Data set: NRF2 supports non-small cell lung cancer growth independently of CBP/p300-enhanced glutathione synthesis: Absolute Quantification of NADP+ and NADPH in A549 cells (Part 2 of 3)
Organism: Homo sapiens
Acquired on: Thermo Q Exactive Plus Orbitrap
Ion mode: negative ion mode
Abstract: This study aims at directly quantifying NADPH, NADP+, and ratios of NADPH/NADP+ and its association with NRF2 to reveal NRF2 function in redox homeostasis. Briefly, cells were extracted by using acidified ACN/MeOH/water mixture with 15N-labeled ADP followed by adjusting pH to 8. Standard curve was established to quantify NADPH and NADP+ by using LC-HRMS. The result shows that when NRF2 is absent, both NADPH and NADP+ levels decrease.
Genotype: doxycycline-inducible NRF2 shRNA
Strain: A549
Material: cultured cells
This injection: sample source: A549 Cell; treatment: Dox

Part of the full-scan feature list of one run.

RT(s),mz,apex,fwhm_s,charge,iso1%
67,240.927,6.8e4,4,-,-
67,108.902,1.9e6,2,-,-
67,222.969,1.8e5,5,-,-
68,206.981,1.3e5,6,-,-
68,308.876,1.2e5,3,-,-
68,252.947,9.0e4,3,-,-
68,250.835,8.8e4,3,-,-
68,260.946,3.1e5,4,-,-
68,199.805,2.4e5,3,-,-
68,250.917,1.5e5,4,-,-
68,184.960,1.5e5,4,-,-
68,234.887,1.3e5,3,-,-
68,132.900,1.0e5,4,-,-
68,250.861,1.0e5,3,-,-
68,99.926,9.9e4,7,-,-
68,308.819,9.6e4,3,-,-
68,187.991,9.4e4,6,-,-
68,248.838,8.6e4,1,-,-
68,255.822,8.5e4,3,-,-
68,204.942,8.4e4,3,-,-
68,292.845,8.0e4,3,-,-
68,242.919,7.6e4,3,-,-
68,137.892,7.1e4,3,-,-
68,134.895,1.9e6,3,-,-
68,80.917,4.0e5,3,-,-
68,78.919,3.5e5,3,-,-
68,160.977,2.8e5,7,-,-
68,167.837,1.1e5,3,-,-
68,262.943,9.5e4,4,-,-
68,214.884,9.0e4,4,-,-
68,248.864,8.1e4,3,-,-
68,310.873,7.3e4,3,-,-
68,264.812,6.9e4,2,-,-
68,172.103,6.6e4,2,-,-
69,146.867,1.6e6,1,-,-
69,102.957,1.6e6,8,-,-
69,136.892,6.2e5,3,-,-
69,115.021,5.6e5,4,-,-
69,155.911,5.3e5,2,-,-
69,197.808,4.8e5,3,-,-
69,157.908,4.1e5,2,-,-
69,195.811,4.0e5,4,-,-
69,293.051,2.4e5,4,-,-
69,135.895,2.0e5,3,-,-
69,132.921,1.8e5,3,-,-
69,114.025,1.5e5,3,-,-
69,287.990,1.2e5,4,-,-
69,246.931,1.1e5,4,-,-
69,178.051,8.5e4,3,-,-
69,223.955,7.9e4,2,-,-
69,212.887,7.4e4,3,-,-
69,292.055,7.3e4,3,-,-
69,420.661,6.7e4,3,-,-
69,222.090,1.9e6,3,1,12
69,329.923,6.2e5,2,-,-
69,160.062,4.3e5,3,-,-
69,116.036,3.7e5,3,-,-
69,250.112,3.0e5,5,1,22
69,236.096,2.8e5,5,-,-
69,333.916,1.8e5,2,-,-
69,128.960,1.8e5,5,-,-
69,213.005,1.5e5,3,-,-
69,277.123,1.3e5,5,-,-
69,476.622,1.3e5,3,-,-
69,169.834,1.3e5,3,-,-
69,416.667,1.2e5,4,-,-
69,460.649,1.2e5,3,-,-
69,474.625,1.1e5,3,-,-
69,182.930,9.9e4,1,-,-
69,109.901,9.4e4,3,-,-
69,293.176,9.4e4,3,-,-
69,238.093,8.8e4,6,-,-
69,434.637,8.5e4,4,-,-
69,492.596,8.0e4,3,-,-
69,104.036,8.0e4,4,-,-
69,152.946,7.4e4,5,-,-
69,374.682,7.3e4,4,-,-
69,216.124,7.2e4,3,-,-
69,144.030,7.0e4,6,-,-
69,534.581,6.9e4,3,-,-
69,594.537,6.6e4,2,-,-
69,218.104,1.4e6,4,1,9
69,130.890,1.3e6,4,-,-
69,128.893,1.3e6,5,-,-
69,104.954,6.2e5,6,-,-
69,288.986,4.4e5,7,-,-
69,74.025,4.1e5,4,-,-
69,254.080,3.7e5,4,-,-
69,98.025,2.4e5,3,-,-
69,272.795,1.8e5,4,-,-
69,358.708,1.6e5,3,-,-
69,236.902,1.2e5,3,-,-
69,173.057,9.7e4,7,-,-
69,478.619,8.3e4,3,-,-
69,179.947,7.6e4,6,-,-
69,330.754,6.6e4,4,-,-
69,188.972,1.8e6,4,1,4
69,286.912,1.8e6,2,-,-
69,168.914,1.4e6,14,-,-
69,209.934,1.2e6,3,1,14
69,284.775,9.8e5,4,-,-
69,174.964,9.4e5,2,-,-
69,254.939,9.0e5,2,-,-
69,268.801,8.6e5,4,-,-
69,217.083,8.0e5,11,1,8
69,288.909,7.9e5,2,-,-
69,286.772,6.6e5,4,-,-
69,251.945,6.3e5,2,-,-
69,270.798,6.1e5,4,-,-
69,266.804,5.2e5,4,-,-
69,253.942,4.2e5,2,-,-
69,292.892,3.8e5,2,-,-
69,302.746,3.3e5,4,-,-
69,176.962,3.0e5,2,-,-
69,234.931,2.6e5,2,-,-
69,287.912,2.5e5,2,-,-
69,298.752,2.4e5,4,-,-
69,342.734,2.4e5,3,-,-
69,288.769,2.3e5,4,-,-
69,226.873,2.3e5,4,-,-
69,228.870,2.3e5,3,-,-
69,344.731,2.2e5,3,-,-
69,173.968,2.1e5,2,-,-
69,364.889,2.1e5,2,-,-
69,328.757,1.5e5,4,-,-
69,360.705,1.4e5,4,-,-
69,237.005,1.4e5,2,-,-
69,118.931,1.3e5,6,-,-
69,175.964,1.2e5,1,-,-
69,400.692,1.2e5,3,-,-
69,256.077,1.2e5,3,-,-
69,340.736,1.1e5,3,-,-
69,289.909,1.1e5,1,-,-
69,84.046,1.1e5,3,-,-
69,402.689,1.1e5,3,-,-
69,418.663,1.0e5,3,-,-
69,255.938,8.7e4,2,-,-
69,458.651,8.6e4,3,-,-
69,202.109,8.5e4,4,-,-
69,362.702,8.4e4,3,-,-
69,336.717,8.1e4,3,-,-
69,346.728,8.0e4,4,-,-
69,230.867,8.0e4,3,-,-
69,256.959,7.8e4,5,-,-
69,198.925,7.6e4,4,-,-
69,244.064,7.5e4,3,-,-
69,356.711,7.0e4,4,-,-
70,226.817,6.6e5,7,-,-
70,282.778,4.9e5,4,-,-
70,212.840,4.8e5,7,-,-
70,300.749,4.3e5,4,-,-
70,233.924,4.3e5,2,-,-
70,234.921,3.8e5,2,-,-
70,242.790,2.7e5,6,-,-
70,326.760,1.8e5,3,-,-
70,260.787,1.5e5,5,-,-
70,280.755,1.5e5,5,-,-
70,276.761,1.2e5,4,-,-
70,214.914,1.0e5,2,-,-
70,304.744,1.0e5,6,-,-
70,156.878,9.4e4,15,-,-
70,318.720,7.6e4,4,-,-
70,324.763,7.3e4,3,-,-
70,316.723,1.1e5,4,-,-
70,214.837,9.9e4,4,-,-
70,186.829,6.9e4,14,-,-
70,210.843,8.9e5,9,-,-
70,240.793,1.6e5,6,-,-
70,244.787,1.2e5,8,-,-
70,258.764,8.2e4,5,-,-
71,270.976,9.5e5,11,-,-
71,154.881,7.3e5,16,-,-
71,224.819,4.2e5,7,-,-
71,168.858,3.6e5,16,-,-
71,166.861,3.6e5,15,-,-
71,228.813,3.5e5,6,-,-
71,278.758,2.2e5,6,-,-
71,269.979,1.9e5,10,-,-
71,184.832,1.6e5,14,-,-
71,203.068,1.1e5,12,-,-
71,271.975,8.8e4,10,-,-
71,272.972,7.6e4,8,-,-
71,170.855,1.3e5,16,-,-
71,222.797,1.1e5,15,-,-
71,230.811,7.5e4,16,-,-
71,374.949,6.6e4,8,-,-
72,65.015,1.2e6,5,-,-
72,245.043,1.7e5,14,-,-
72,182.835,1.4e5,12,-,-
72,192.998,1.0e5,11,-,-
72,114.894,8.9e4,12,-,-
72,128.032,6.6e4,5,-,-
72,135.030,1.0e6,4,-,-
72,304.946,2.1e5,9,-,-
72,218.802,1.5e5,14,-,-
73,211.009,7.5e4,21,-,-
73,258.976,7.5e4,12,-,-
73,302.928,1.6e5,11,1,27
73,392.960,2.4e5,8,1,20
73,391.964,1.1e5,9,-,-
73,301.932,8.2e4,11,-,-
74,226.969,3.5e5,9,-,-
74,436.890,8.2e4,11,-,-
74,112.896,9.7e5,13,-,-
74,193.979,1.1e5,9,-,-
74,144.970,8.7e4,10,-,-
74,381.905,7.2e4,10,-,-
74,89.028,7.2e4,7,-,-
75,236.929,1.6e5,11,-,-
75,89.970,1.4e5,9,-,-
75,112.986,6.5e5,3,-,-
75,142.973,2.4e5,8,-,-
75,87.973,2.0e5,9,-,-
75,195.976,1.5e5,8,-,-
75,197.973,8.3e4,9,-,-
76,140.976,2.7e5,8,-,-
76,233.048,1.2e5,7,-,-
76,198.935,7.0e4,7,-,-
76,90.028,3.9e5,4,-,-
77,70.946,2.4e5,9,-,-
77,72.943,1.5e5,10,-,-
77,200.932,8.5e4,9,-,-
78,238.007,8.4e4,8,-,-
78,433.897,7.5e4,11,-,-
78,112.986,7.7e5,3,-,-
78,174.957,2.5e5,14,-,-
78,434.893,1.8e5,11,-,-
79,435.893,9.1e4,10,-,-
79,333.062,3.7e5,14,-,-
79,150.861,2.2e5,14,-,-
79,166.925,1.3e5,15,-,-
79,379.909,1.3e5,11,-,-
79,440.873,1.0e5,13,-,-
80,202.829,4.6e5,14,-,-
80,380.906,2.5e5,12,-,-
80,220.799,2.0e5,14,-,-
80,308.099,1.7e5,7,1,12
80,206.823,3.3e5,14,-,-
80,75.009,1.8e5,7,-,-
80,487.284,8.6e4,16,-,-
80,148.864,1.9e6,14,-,-
80,312.909,1.1e6,16,1,28
80,116.973,1.0e6,3,-,-
80,204.826,6.3e5,14,-,-
80,164.928,3.9e5,15,-,-
80,239.004,3.2e5,9,-,-
80,311.912,2.9e5,16,-,-
80,208.820,8.1e4,14,-,-
81,134.895,5.1e5,4,-,-
81,315.905,8.1e4,15,-,-
81,172.081,1.8e5,6,-,-
81,154.899,5.3e5,15,-,-
82,156.896,3.7e5,15,-,-
82,214.854,6.8e4,6,-,-
82,336.899,4.8e5,15,1,25
82,396.866,8.0e4,6,-,-
82,189.975,7.1e4,9,-,-
82,158.893,6.7e4,13,-,-
82,212.928,4.3e5,5,-,-
82,264.781,1.8e5,5,-,-
82,272.795,9.5e4,5,-,-
82,256.767,7.5e4,6,-,-
83,209.934,1.1e6,6,1,13
83,234.921,4.6e5,2,-,-
83,262.784,2.6e5,6,-,-
83,92.932,1.8e5,3,-,-
83,335.903,1.3e5,14,-,-
83,174.954,1.2e5,5,-,-
83,316.981,8.0e4,6,-,-
83,212.857,6.9e4,7,-,-
83,282.752,6.6e4,3,-,-
83,286.912,1.5e6,2,-,-
83,288.909,6.3e5,2,-,-
83,233.924,4.8e5,2,-,-
83,292.892,3.0e5,2,-,-
83,287.912,2.3e5,2,-,-
83,364.889,1.6e5,2,-,-
83,255.822,1.2e5,4,-,-
83,214.914,1.0e5,3,-,-
83,219.846,9.2e4,4,-,-
83,290.906,8.2e4,2,-,-
83,326.760,7.0e4,4,-,-
83,178.943,1.4e6,8,1,6
83,135.971,6.2e5,3,-,-
83,176.961,2.8e5,2,-,-
83,228.870,2.7e5,4,-,-
83,172.908,2.0e5,8,-,-
83,221.843,7.6e4,3,-,-
84,168.915,1.7e6,5,1,3
84,247.041,1.3e6,2,1,5
84,254.939,1.1e6,2,-,-
84,174.964,8.0e5,2,-,-
84,251.945,7.2e5,2,-,-
84,197.958,6.8e5,3,-,-
84,253.942,4.2e5,2,-,-
84,75.009,3.9e5,4,-,-
84,199.954,2.8e5,3,-,-
84,250.112,2.7e5,6,1,11
84,261.057,2.5e5,2,-,-
84,226.873,2.5e5,4,-,-
84,141.011,2.5e5,2,-,-
84,173.968,2.0e5,2,-,-
84,177.041,1.7e5,5,-,-
84,200.951,1.6e5,6,-,-
84,299.025,1.3e5,5,-,-
84,342.734,1.2e5,4,-,-
84,132.921,1.2e5,4,-,-
84,255.938,1.1e5,1,-,-
84,230.867,1.0e5,4,-,-
84,175.965,9.8e4,2,-,-
84,269.014,9.2e4,5,-,-
84,356.916,8.8e4,2,-,-
84,152.937,8.1e4,6,-,-
84,256.935,7.2e4,4,-,-
84,328.757,6.6e4,4,-,-
84,196.073,6.6e4,2,-,-
84,259.921,1.7e6,1,1,11
84,276.932,1.6e6,2,-,-
84,329.923,1.3e6,2,-,-
84,260.918,1.0e6,2,-,-
84,210.062,6.7e5,10,-,-
84,136.892,6.3e5,3,-,-
84,275.935,4.5e5,2,-,-
84,277.931,2.4e5,2,1,17
84,157.908,2.0e5,1,-,-
84,434.893,1.8e5,1,-,-
84,135.895,1.8e5,3,-,-
84,278.929,1.7e5,2,-,-
84,334.912,1.5e5,1,-,-
84,181.051,1.1e5,2,-,-
84,263.054,1.0e5,2,-,-
84,163.025,9.7e4,4,-,-
84,132.901,9.2e4,3,-,-
84,236.105,8.7e4,2,-,-
84,171.832,8.2e4,3,-,-
84,284.832,8.2e4,3,-,-
84,433.897,8.0e4,2,-,-
84,137.892,7.7e4,4,-,-
84,105.020,7.3e4,2,-,-
84,176.981,7.0e4,4,-,-
84,134.895,1.8e6,3,-,-
84,82.954,1.3e6,2,-,-
84,195.811,4.9e5,3,-,-
84,162.839,4.7e5,7,-,-
84,160.842,4.7e5,7,-,-
84,199.805,3.1e5,3,-,-
84,132.868,2.4e5,5,-,-
84,132.947,2.0e5,5,-,-
84,169.834,1.7e5,3,-,-
84,164.836,1.6e5,3,-,-
84,178.051,1.5e5,6,-,-
84,167.837,1.3e5,3,-,-
84,293.176,1.1e5,3,-,-
84,236.902,1.0e5,5,-,-
84,238.899,7.5e4,4,-,-
84,154.934,7.3e4,4,-,-
84,201.802,7.3e4,4,-,-
84,109.901,7.1e4,4,-,-
84,310.873,7.0e4,3,-,-
84,157.054,6.7e4,12,-,-
85,112.986,1.5e6,6,1,3
85,197.808,6.1e5,3,-,-
85,84.951,4.1e5,3,-,-
85,260.946,2.8e5,4,-,-
85,250.917,2.1e5,4,-,-
85,226.135,2.0e5,8,-,-
85,172.098,1.3e5,40,-,-
85,262.943,9.7e4,4,-,-
85,350.948,8.6e4,4,-,-
85,196.952,8.4e4,4,-,-
85,308.876,7.5e4,3,-,-
85,214.884,7.2e4,2,-,-
85,184.960,7.2e4,4,-,-
85,232.890,7.1e4,2,-,-
85,154.037,6.8e4,6,-,-
85,142.975,1.5e6,6,-,-
85,186.104,1.2e6,53,-,-
85,170.073,3.4e5,54,1,12
85,288.909,3.4e5,2,-,-
85,172.082,3.0e5,4,-,-
85,99.007,2.9e5,2,-,-
85,150.948,2.8e5,4,-,-
85,105.046,1.2e5,9,-,-
85,266.963,9.9e4,3,-,-
85,74.962,9.7e4,6,-,-
85,152.946,8.9e4,4,-,-
85,200.973,7.6e4,4,-,-
85,234.887,6.9e4,3,-,-
85,61.989,9.8e5,3,-,-
85,286.912,6.7e5,2,-,-
85,157.065,1.2e5,11,-,-
85,243.042,9.6e4,8,-,-
86,94.981,6.0e5,4,-,-
86,144.974,1.3e5,6,-,-
86,276.992,1.2e5,4,-,-
86,296.952,1.1e5,3,-,-
86,332.921,1.1e5,2,-,-
86,342.949,9.8e4,3,-,-
86,225.024,7.5e4,6,-,-
86,174.089,7.5e4,14,-,-
